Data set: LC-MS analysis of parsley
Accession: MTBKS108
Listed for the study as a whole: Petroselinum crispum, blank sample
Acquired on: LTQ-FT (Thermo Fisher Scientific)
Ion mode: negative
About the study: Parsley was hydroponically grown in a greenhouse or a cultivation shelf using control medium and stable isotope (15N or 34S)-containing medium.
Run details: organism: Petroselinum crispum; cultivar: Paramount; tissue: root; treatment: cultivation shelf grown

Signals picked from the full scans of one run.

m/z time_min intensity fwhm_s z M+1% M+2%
771.250 56.79 4.2e4 14 1 39 11
756.265 56.79 3.8e4 19 1 37 7
683.242 56.83 1.4e4 14 1 30 -
671.341 56.95 1.6e4 15 1 35 -
557.260 57.00 2.5e4 18 1 27 -
694.312 57.04 4.5e4 18 1 39 7
415.179 57.04 3.4e4 20 1 21 7
927.283 57.12 1.3e4 40 1 48 17
722.307 57.16 2.5e4 15 1 41 8
643.260 57.20 1.4e4 18 1 36 -
724.275 57.29 5.8e4 18 1 34 5
565.171 57.29 3.5e4 20 1 25 5
770.280 57.33 3.5e4 78 1 36 4
531.081 57.46 2.0e4 28 1 20 -
181.071 57.50 2.1e4 39 - - -
579.302 57.50 1.4e4 17 1 34 -
487.255 57.50 1.3e4 27 1 33 -
883.193 57.54 3.3e4 15 1 40 8
855.235 57.54 1.5e4 17 1 45 -
648.295 57.58 2.5e4 17 1 37 -
862.165 57.66 1.4e4 26 1 43 -
646.280 57.66 1.2e4 17 1 33 -
710.308 57.70 2.6e4 14 1 28 -
564.238 57.74 2.1e4 17 1 34 -
722.307 57.77 2.8e4 14 1 28 -
577.287 57.82 1.3e4 19 1 27 -
817.255 57.90 1.5e4 17 1 30 8
349.093 57.94 1.3e4 22 1 16 -
596.265 57.98 3.9e4 18 1 29 3
925.480 58.02 4.2e4 15 1 43 14
407.135 58.02 1.8e4 15 1 19 -
740.317 58.07 2.7e4 15 1 28 -
557.130 58.07 1.2e4 23 1 24 -
580.233 58.15 2.7e4 30 1 33 5
181.071 58.19 2.0e4 116 - - -
1096.376 58.31 1.6e4 15 1 54 18
857.251 58.39 4.7e4 17 1 42 17
600.259 58.39 4.3e4 24 1 27 -
662.311 58.39 2.6e4 22 1 36 -
622.244 58.39 2.6e4 14 1 24 -
594.249 58.56 1.3e4 17 1 41 -
643.260 58.72 5.5e4 17 1 32 6
937.369 58.72 5.4e4 20 1 46 10
780.295 58.76 1.7e4 17 1 47 -
230.986 58.80 1.3e4 18 1 10 -
722.307 58.89 6.0e4 18 1 35 8
596.264 58.97 1.8e4 20 1 34 -
755.385 59.05 1.9e4 22 1 37 11
740.318 59.14 2.3e4 14 1 32 -
529.240 59.14 1.2e4 12 1 28 -
316.192 59.18 1.4e4 14 1 16 -
564.238 59.22 4.6e4 32 - - -
550.223 59.26 3.1e4 17 1 29 -
181.071 59.26 2.0e4 65 - - -
230.986 59.26 1.8e4 34 - - -
622.244 59.34 1.6e4 15 1 22 -
780.312 59.38 1.5e4 13 - - -
1096.375 59.38 1.2e4 15 1 47 -
1026.327 59.42 1.3e4 17 1 53 -
565.242 59.50 1.3e4 34 - - -
646.280 59.55 1.8e4 15 1 32 -
614.275 59.59 1.3e4 20 1 26 -
548.243 59.63 6.2e4 18 1 26 5
591.302 59.63 1.7e4 20 1 28 -
737.359 59.63 1.6e4 15 1 35 -
722.307 59.71 2.8e4 30 1 38 11
626.275 59.71 1.3e4 15 1 29 -
583.233 59.75 2.3e4 53 1 30 7
575.225 59.75 1.3e4 15 1 30 -
925.480 59.88 4.2e4 15 1 47 16
724.275 59.88 1.4e4 15 1 33 -
645.276 59.97 1.6e4 18 - - -
799.245 59.97 1.4e4 18 1 39 -
739.268 60.01 2.1e4 18 1 39 10
612.259 60.01 1.4e4 28 1 29 -
181.072 60.18 2.0e4 82 - - -
434.218 60.30 5.4e4 15 1 22 -
765.301 60.30 1.9e4 15 1 38 -
316.192 60.30 1.3e4 15 1 18 -
564.238 60.34 7.1e4 20 1 26 3
828.315 60.34 1.5e4 15 1 38 -
562.223 60.38 6.7e4 15 1 28 4
405.239 60.38 1.8e4 17 1 23 -
433.234 60.38 1.5e4 20 1 18 11
596.264 60.42 4.0e4 15 1 27 -
660.295 60.42 2.0e4 17 1 33 -
181.071 60.46 2.2e4 35 - - -
971.486 60.59 2.3e4 15 1 57 16
624.259 60.59 1.8e4 15 1 33 -
794.274 60.63 2.5e4 28 1 36 -
594.249 60.63 1.8e4 30 - - -
512.659 60.68 2.3e4 18 - - -
710.343 60.80 6.4e4 15 1 35 6
780.295 60.80 3.4e4 18 1 36 7
770.280 60.80 2.9e4 26 1 31 -
722.307 60.80 1.3e4 18 1 37 -
678.182 61.01 1.5e4 18 1 25 12
573.293 61.06 1.6e4 18 1 32 -
562.223 61.14 1.6e4 23 1 36 -
594.249 61.27 2.7e4 26 1 29 6
